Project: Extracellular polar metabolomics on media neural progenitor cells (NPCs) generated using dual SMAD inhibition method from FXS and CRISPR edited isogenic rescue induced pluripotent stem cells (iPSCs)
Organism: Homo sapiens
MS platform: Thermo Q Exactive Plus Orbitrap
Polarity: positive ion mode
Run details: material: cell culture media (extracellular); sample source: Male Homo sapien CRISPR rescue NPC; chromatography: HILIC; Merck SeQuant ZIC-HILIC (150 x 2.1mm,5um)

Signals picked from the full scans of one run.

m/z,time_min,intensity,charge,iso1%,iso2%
139.050,7.88,2.4e5,-,-,-
158.030,7.88,1.8e5,-,-,-
195.122,7.88,1.3e5,-,-,-
105.045,7.88,1.1e5,-,-,-
169.541,7.88,1.1e5,-,-,-
188.139,7.88,9.2e4,-,-,-
180.077,7.88,8.8e4,-,-,-
255.154,7.91,2.6e5,-,-,-
91.029,7.91,1.8e5,-,-,-
183.079,7.91,1.8e5,-,-,-
156.058,7.91,1.7e5,-,-,-
128.090,7.91,1.5e5,-,-,-
338.075,7.91,1.3e5,-,-,-
261.030,7.91,1.2e5,-,-,-
110.080,7.91,7.7e4,-,-,-
148.087,7.93,3.5e5,-,-,-
189.113,7.93,3.0e5,-,-,-
294.202,7.93,2.9e5,-,-,-
156.097,7.93,2.8e5,-,-,-
218.092,7.93,2.0e5,-,-,-
156.014,7.93,2.0e5,-,-,-
204.124,7.93,1.3e5,-,-,-
367.065,7.93,1.3e5,-,-,-
253.022,7.93,1.2e5,-,-,-
160.087,7.93,1.2e5,-,-,-
192.101,7.93,8.9e4,-,-,-
170.032,7.96,2.0e5,-,-,-
296.065,7.96,2.0e5,-,-,-
204.113,7.96,1.8e5,-,-,-
209.033,7.96,1.7e5,-,-,-
264.097,7.96,1.7e5,-,-,-
122.071,7.96,1.6e5,-,-,-
383.115,7.96,1.4e5,-,-,-
227.129,7.96,1.4e5,-,-,-
155.045,7.96,1.3e5,-,-,-
405.199,7.96,1.2e5,-,-,-
385.003,7.96,1.2e5,-,-,-
192.076,7.96,1.1e5,-,-,-
138.055,7.96,7.6e4,-,-,-
284.079,7.98,4.7e5,-,-,-
136.048,7.98,3.2e5,-,-,-
225.144,7.98,2.9e5,-,-,-
133.074,7.98,2.1e5,-,-,-
244.079,7.98,2.0e5,-,-,-
97.029,7.98,1.9e5,-,-,-
232.040,7.98,1.3e5,-,-,-
315.107,7.98,1.2e5,-,-,-
211.028,7.98,8.7e4,-,-,-
273.107,8.00,4.4e5,-,-,-
151.039,8.00,3.6e5,-,-,-
308.090,8.00,3.4e5,-,-,-
140.002,8.00,3.1e5,-,-,-
239.032,8.00,3.0e5,-,-,-
307.026,8.00,3.0e5,-,-,-
184.045,8.00,2.0e5,-,-,-
124.024,8.00,1.9e5,-,-,-
435.057,8.00,1.8e5,-,-,-
154.059,8.00,1.7e5,-,-,-
215.556,8.00,1.7e5,-,-,-
469.079,8.00,1.5e5,-,-,-
329.064,8.00,1.5e5,-,-,-
305.587,8.00,1.5e5,-,-,-
174.127,8.00,1.4e5,-,-,-
174.102,8.00,1.1e5,-,-,-
280.091,8.03,3.7e5,-,-,-
358.217,8.03,3.2e5,-,-,-
268.186,8.03,2.8e5,-,-,-
390.104,8.03,2.6e5,-,-,-
181.028,8.03,2.6e5,-,-,-
143.019,8.03,1.8e5,-,-,-
152.082,8.03,1.7e5,-,-,-
118.134,8.03,1.6e5,-,-,-
103.123,8.03,1.5e5,-,-,-
184.108,8.03,1.1e5,-,-,-
112.112,8.03,9.3e4,-,-,-
144.065,8.05,4.6e5,-,-,-
189.087,8.05,3.0e5,-,-,-
183.047,8.05,2.7e5,-,-,-
145.049,8.05,2.0e5,-,-,-
282.108,8.05,1.7e5,-,-,-
127.039,8.05,1.5e5,-,-,-
163.060,8.05,1.4e5,-,-,-
215.223,8.05,1.3e5,-,-,-
300.155,8.05,1.2e5,-,-,-
160.097,8.05,1.2e5,-,-,-
161.071,8.05,8.5e4,-,-,-
146.165,8.07,4.1e5,-,-,-
198.097,8.07,3.7e5,-,-,-
267.154,8.07,3.4e5,-,-,-
365.086,8.07,2.5e5,-,-,-
349.109,8.07,2.5e5,-,-,-
542.198,8.07,2.1e5,-,-,-
73.085,8.07,1.7e5,-,-,-
130.033,8.07,1.6e5,-,-,-
222.123,8.07,1.5e5,-,-,-
194.092,8.07,9.4e4,-,-,-
228.134,8.07,9.3e4,-,-,-
254.102,8.10,2.5e5,-,-,-
172.060,8.10,2.4e5,-,-,-
445.164,8.10,2.3e5,-,-,-
193.154,8.10,2.2e5,-,-,-
199.107,8.10,2.0e5,-,-,-
251.160,8.10,2.0e5,-,-,-
247.106,8.10,2.0e5,-,-,-
168.113,8.10,1.9e5,-,-,-
296.112,8.10,1.7e5,-,-,-
302.170,8.10,9.5e4,-,-,-
225.087,8.12,3.7e5,-,-,-
206.024,8.12,2.9e5,-,-,-
250.176,8.12,2.1e5,-,-,-
195.133,8.12,1.5e5,-,-,-
248.233,8.12,1.5e5,-,-,-
129.139,8.12,1.4e5,-,-,-
190.050,8.12,1.1e5,-,-,-
147.061,8.14,4.9e5,-,-,-
82.066,8.14,2.3e5,-,-,-
149.077,8.14,1.8e5,-,-,-
229.118,8.17,5.3e5,-,-,-
147.019,8.17,4.5e5,-,-,-
265.139,8.17,3.5e5,-,-,-
130.086,8.17,3.2e5,-,-,-
185.092,8.17,3.0e5,-,-,-
337.096,8.17,2.7e5,-,-,-
201.123,8.17,2.6e5,-,-,-
306.180,8.17,2.5e5,-,-,-
272.160,8.17,1.8e5,-,-,-
213.094,8.17,1.6e5,-,-,-
198.079,8.17,1.4e5,-,-,-
295.176,8.19,4.2e5,-,-,-
123.092,8.19,3.8e5,-,-,-
277.165,8.19,3.7e5,-,-,-
253.165,8.19,3.5e5,-,-,-
477.161,8.19,3.5e5,-,-,-
252.134,8.19,3.3e5,-,-,-
142.134,8.19,3.3e5,-,-,-
129.055,8.19,2.8e5,-,-,-
132.149,8.19,2.8e5,-,-,-
220.144,8.19,2.8e5,-,-,-
274.092,8.19,2.0e5,-,-,-
105.045,8.19,1.8e5,-,-,-
315.127,8.19,1.7e5,-,-,-
170.055,8.19,1.6e5,-,-,-
207.014,8.19,1.5e5,-,-,-
111.044,8.21,5.0e5,-,-,-
140.070,8.21,4.3e5,-,-,-
85.052,8.21,2.5e5,-,-,-
317.103,8.21,2.3e5,-,-,-
461.183,8.21,2.3e5,-,-,-
124.076,8.21,1.8e5,-,-,-
210.072,8.21,1.7e5,-,-,-
317.112,8.21,1.1e5,-,-,-
83.050,8.24,3.3e5,-,-,-
126.022,8.24,3.0e5,-,-,-
293.145,8.24,2.5e5,-,-,-
112.076,8.24,2.4e5,-,-,-
358.163,8.24,2.3e5,-,-,-
81.034,8.24,1.8e5,-,-,-
269.100,8.24,1.5e5,-,-,-
103.059,8.24,1.3e5,-,-,-
147.133,8.26,4.7e5,-,-,-
664.115,8.26,4.0e5,-,-,-
95.013,8.26,2.8e5,-,-,-
156.113,8.26,2.5e5,-,-,-
226.049,8.26,1.9e5,-,-,-
252.191,8.26,1.8e5,-,-,-
320.160,8.26,1.5e5,-,-,-
85.042,8.29,4.8e5,-,-,-
149.083,8.29,4.2e5,-,-,-
191.186,8.29,3.8e5,-,-,-
264.191,8.29,3.6e5,-,-,-
146.092,8.29,3.4e5,-,-,-
254.149,8.29,3.1e5,-,-,-
279.181,8.29,2.3e5,-,-,-
94.065,8.29,1.7e5,-,-,-
339.165,8.29,1.7e5,-,-,-
322.139,8.29,1.5e5,-,-,-
87.044,8.29,1.5e5,-,-,-
266.149,8.29,1.5e5,-,-,-
84.069,8.29,1.3e5,-,-,-
130.037,8.31,4.3e5,-,-,-
240.134,8.31,3.6e5,-,-,-
323.170,8.31,3.5e5,-,-,-
183.113,8.31,3.2e5,-,-,-
257.113,8.31,3.2e5,-,-,-
130.086,8.31,3.1e5,-,-,-
237.123,8.31,2.6e5,-,-,-
130.003,8.31,2.6e5,-,-,-
167.081,8.31,2.5e5,-,-,-
533.156,8.31,2.3e5,-,-,-
225.087,8.31,2.2e5,-,-,-
254.113,8.31,1.8e5,-,-,-
213.142,8.31,1.7e5,-,-,-
215.139,8.31,1.7e5,-,-,-
135.092,8.31,1.7e5,-,-,-
184.108,8.31,1.6e5,-,-,-
198.123,8.31,1.5e5,-,-,-
88.095,8.31,1.4e5,-,-,-
215.223,8.31,1.3e5,-,-,-
160.181,8.31,1.3e5,-,-,-
118.065,8.31,1.2e5,-,-,-
89.071,8.31,1.0e5,-,-,-
164.092,8.31,9.5e4,-,-,-
147.091,8.33,3.5e5,-,-,-
116.034,8.33,2.6e5,-,-,-
527.139,8.33,2.4e5,-,-,-
183.079,8.33,2.4e5,-,-,-
222.181,8.33,2.1e5,-,-,-
206.128,8.33,1.9e5,-,-,-
219.112,8.33,1.8e5,-,-,-
168.149,8.33,1.1e5,-,-,-
238.176,8.33,1.0e5,-,-,-
383.077,8.33,9.7e4,-,-,-
290.084,8.36,1.8e5,-,-,-
124.041,8.36,1.3e5,-,-,-
360.149,8.38,3.7e5,-,-,-
97.029,8.38,1.7e5,-,-,-
325.112,8.38,1.5e5,-,-,-
295.113,8.38,1.5e5,-,-,-
224.139,8.38,1.3e5,-,-,-
215.102,8.38,1.1e5,-,-,-
237.196,8.38,8.4e4,-,-,-
127.039,8.40,2.3e5,-,-,-
145.049,8.40,1.9e5,-,-,-
155.042,8.43,3.2e5,-,-,-
388.180,8.43,1.4e5,-,-,-
317.095,8.43,1.3e5,-,-,-
241.118,8.43,1.2e5,-,-,-
131.081,8.43,8.4e4,-,-,-
181.097,8.45,3.5e5,-,-,-
195.076,8.45,2.6e5,-,-,-
238.071,8.45,2.2e5,-,-,-
175.086,8.45,2.0e5,-,-,-
183.076,8.45,1.9e5,-,-,-
256.081,8.45,1.8e5,-,-,-
222.076,8.45,1.8e5,-,-,-
219.076,8.45,1.7e5,-,-,-
118.134,8.45,1.5e5,-,-,-
166.086,8.45,1.5e5,-,-,-
267.097,8.45,1.4e5,-,-,-
228.134,8.45,1.2e5,-,-,-
254.102,8.45,1.1e5,-,-,-
176.070,8.45,1.0e5,-,-,-
278.149,8.45,8.3e4,-,-,-
163.086,8.47,1.7e5,-,-,-
197.092,8.47,1.7e5,-,-,-
230.140,8.47,1.1e5,-,-,-
212.118,8.47,9.8e4,-,-,-
204.113,8.47,9.8e4,-,-,-
120.044,8.47,9.1e4,-,-,-
218.081,8.47,7.5e4,-,-,-
282.202,8.47,7.2e4,-,-,-
177.024,8.50,1.8e5,-,-,-
179.081,8.50,1.0e5,-,-,-
73.085,8.52,1.4e5,-,-,-
130.123,8.52,1.3e5,-,-,-
120.091,8.52,1.2e5,-,-,-
138.055,8.52,1.1e5,-,-,-
264.134,8.52,9.4e4,-,-,-
306.181,8.52,9.0e4,-,-,-
148.087,8.52,8.0e4,-,-,-
235.107,8.52,7.7e4,-,-,-
179.118,8.55,4.6e5,-,-,-
192.113,8.55,3.3e5,-,-,-
150.014,8.55,3.0e5,-,-,-
197.128,8.55,2.9e5,-,-,-
210.123,8.55,2.8e5,-,-,-
142.097,8.55,2.5e5,-,-,-
146.980,8.55,2.4e5,-,-,-
154.097,8.55,1.8e5,-,-,-
161.165,8.55,1.3e5,-,-,-
118.082,8.55,1.3e5,-,-,-
208.108,8.55,1.2e5,-,-,-
118.082,8.55,1.2e5,-,-,-
136.087,8.55,1.2e5,-,-,-
198.076,8.55,1.1e5,-,-,-
204.123,8.55,9.9e4,-,-,-
153.121,8.55,9.0e4,-,-,-
227.102,8.55,8.8e4,-,-,-
207.113,8.55,6.9e4,-,-,-
137.107,8.55,6.7e4,-,-,-
161.128,8.57,1.3e5,-,-,-
233.061,8.57,1.2e5,-,-,-
209.092,8.57,1.2e5,-,-,-
203.114,8.57,1.1e5,-,-,-
290.065,8.57,9.4e4,-,-,-
180.102,8.57,9.1e4,-,-,-
236.091,8.57,8.8e4,-,-,-
232.040,8.57,8.7e4,-,-,-
172.097,8.57,8.3e4,-,-,-
173.128,8.57,7.4e4,-,-,-
134.071,8.57,7.2e4,-,-,-
253.147,8.57,7.0e4,-,-,-
339.373,8.59,8.2e4,-,-,-
275.072,8.62,1.7e5,-,-,-
150.102,8.62,9.6e4,-,-,-
180.062,8.62,9.2e4,-,-,-
136.076,8.62,8.8e4,-,-,-
184.027,8.62,8.7e4,-,-,-
157.074,8.62,8.0e4,-,-,-
172.144,8.62,7.0e4,-,-,-
122.077,8.62,5.1e4,-,-,-
291.049,8.64,1.6e5,-,-,-
145.170,8.64,7.6e4,-,-,-
142.050,8.64,7.6e4,-,-,-
184.144,8.64,7.1e4,-,-,-
130.106,8.64,6.6e4,-,-,-
76.040,8.67,3.8e5,-,-,-
317.082,8.67,2.2e5,-,-,-
333.060,8.67,1.9e5,-,-,-
339.064,8.67,1.6e5,-,-,-
190.071,8.67,1.5e5,-,-,-
120.081,8.67,1.3e5,-,-,-
170.042,8.67,9.7e4,-,-,-
200.092,8.67,7.2e4,-,-,-
116.118,8.67,6.5e4,-,-,-
180.157,8.67,6.4e4,-,-,-
239.248,8.67,6.3e4,-,-,-
226.037,8.69,1.7e5,-,-,-
227.033,8.69,1.5e5,-,-,-
355.042,8.69,1.3e5,-,-,-
118.065,8.69,1.0e5,-,-,-
361.058,8.69,8.8e4,-,-,-
103.123,8.69,8.1e4,-,-,-
149.057,8.69,7.3e4,-,-,-
189.113,8.69,5.5e4,-,-,-
180.138,8.71,1.8e5,-,-,-
146.129,8.71,1.4e5,-,-,-
162.102,8.71,1.4e5,-,-,-
240.086,8.71,1.2e5,-,-,-
156.149,8.71,1.1e5,-,-,-
118.061,8.71,1.0e5,-,-,-
128.090,8.71,9.3e4,-,-,-
185.165,8.71,8.5e4,-,-,-
343.200,8.71,7.0e4,-,-,-
182.084,8.71,6.4e4,-,-,-
179.154,8.74,5.2e5,-,-,-
212.212,8.74,1.4e5,-,-,-
181.133,8.74,1.0e5,-,-,-
127.106,8.74,9.6e4,-,-,-
213.171,8.74,6.9e4,-,-,-
208.133,8.74,6.6e4,-,-,-
306.145,8.74,5.5e4,-,-,-
249.053,8.76,2.0e5,-,-,-
176.103,8.76,1.1e5,-,-,-
319.044,8.76,1.0e5,-,-,-
303.067,8.76,8.1e4,-,-,-
325.049,8.76,7.8e4,-,-,-
210.112,8.76,7.5e4,-,-,-
198.085,8.78,1.3e5,-,-,-
226.082,8.78,7.7e4,-,-,-
261.056,8.78,7.6e4,-,-,-
161.071,8.78,6.7e4,-,-,-
159.076,8.81,1.7e5,-,-,-
157.061,8.81,6.8e4,-,-,-
130.097,8.81,6.6e4,-,-,-
327.010,8.83,8.6e4,-,-,-
197.041,8.83,6.9e4,-,-,-
116.034,8.86,1.2e5,-,-,-
311.033,8.86,1.1e5,-,-,-
289.051,8.86,1.0e5,-,-,-
305.028,8.86,9.5e4,-,-,-
333.027,8.86,7.4e4,-,-,-
149.107,8.86,6.5e4,-,-,-
176.139,8.86,6.5e4,-,-,-
196.097,8.86,5.9e4,-,-,-
152.070,8.88,2.7e5,-,-,-
213.018,8.88,9.7e4,-,-,-
254.044,8.88,7.8e4,-,-,-
173.201,8.88,7.3e4,-,-,-
238.176,8.88,7.1e4,-,-,-
116.090,8.88,6.8e4,-,-,-
157.170,8.88,5.0e4,-,-,-
122.096,8.88,5.0e4,-,-,-
118.091,8.90,1.4e5,-,-,-
148.133,8.90,1.4e5,-,-,-
191.081,8.90,1.2e5,-,-,-
119.085,8.90,9.8e4,-,-,-
186.196,8.90,9.5e4,-,-,-
74.024,8.90,8.7e4,-,-,-
249.144,8.90,8.2e4,-,-,-
199.990,8.90,7.3e4,-,-,-
217.097,8.90,6.9e4,-,-,-
213.142,8.90,6.4e4,-,-,-
180.149,8.90,6.4e4,-,-,-
178.105,8.90,6.3e4,-,-,-
198.160,8.90,5.8e4,-,-,-
219.022,8.90,4.9e4,-,-,-
170.129,8.93,3.6e5,-,-,-
190.097,8.93,1.4e5,-,-,-
118.082,8.93,1.3e5,-,-,-
187.144,8.93,8.1e4,-,-,-
163.144,8.93,7.1e4,-,-,-
220.133,8.93,6.0e4,-,-,-
218.150,8.93,5.2e4,-,-,-
96.064,8.95,6.6e4,-,-,-
190.134,8.95,4.4e4,-,-,-
112.039,8.95,4.3e4,-,-,-
310.114,8.98,7.3e4,-,-,-
200.092,8.98,5.3e4,-,-,-
100.022,9.00,6.9e4,-,-,-
